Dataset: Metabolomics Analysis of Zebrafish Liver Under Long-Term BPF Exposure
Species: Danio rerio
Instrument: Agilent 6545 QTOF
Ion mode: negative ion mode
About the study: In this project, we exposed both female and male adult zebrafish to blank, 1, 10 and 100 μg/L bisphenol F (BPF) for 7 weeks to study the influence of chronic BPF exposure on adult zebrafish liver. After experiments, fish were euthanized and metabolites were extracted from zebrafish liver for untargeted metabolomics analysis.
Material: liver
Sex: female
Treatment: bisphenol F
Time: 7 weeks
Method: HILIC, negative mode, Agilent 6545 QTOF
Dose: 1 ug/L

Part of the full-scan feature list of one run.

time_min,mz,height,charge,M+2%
1.04,788.5,1.1e4,1,-
1.04,357.3,8.6e3,1,-
1.04,786.5,5.3e3,1,-
1.04,736.5,5.2e3,1,28
1.04,687.6,2.8e3,1,-
1.04,336.3,2.7e3,1,-
1.04,659.5,2.2e3,1,-
1.04,746.5,1.5e3,-,-
1.04,760.5,1.3e3,1,-
1.04,418.3,1.2e3,-,-
1.04,814.5,1.1e3,1,-
1.04,585.5,9.4e2,-,-
1.04,241.2,9.0e2,-,-
1.04,371.3,7.8e2,-,-
1.04,401.3,7.6e2,-,-
1.04,776.5,7.2e2,1,-
1.04,373.3,7.1e2,-,-
1.04,297.2,6.7e2,-,-
1.04,611.5,6.3e2,-,-
1.04,299.3,4.3e2,-,-
1.06,227.2,1.5e4,1,-
1.06,199.2,2.4e3,-,-
1.06,912.5,2.3e3,1,-
1.06,390.3,2.0e3,1,-
1.06,878.6,1.4e3,1,-
1.06,938.6,1.2e3,1,-
1.06,914.6,1.2e3,1,-
1.06,269.2,1.1e3,-,-
1.06,918.6,1.0e3,1,-
1.06,916.6,1.0e3,1,-
1.06,940.6,8.4e2,1,-
1.06,874.6,8.1e2,1,-
1.06,830.6,5.4e2,-,-
1.08,866.6,3.2e5,1,19
1.08,840.5,3.2e4,1,23
1.08,892.6,2.9e4,1,-
1.08,894.6,1.8e4,1,11
1.08,850.6,1.6e4,1,26
1.08,890.6,1.1e4,1,-
1.08,846.6,7.4e3,1,7
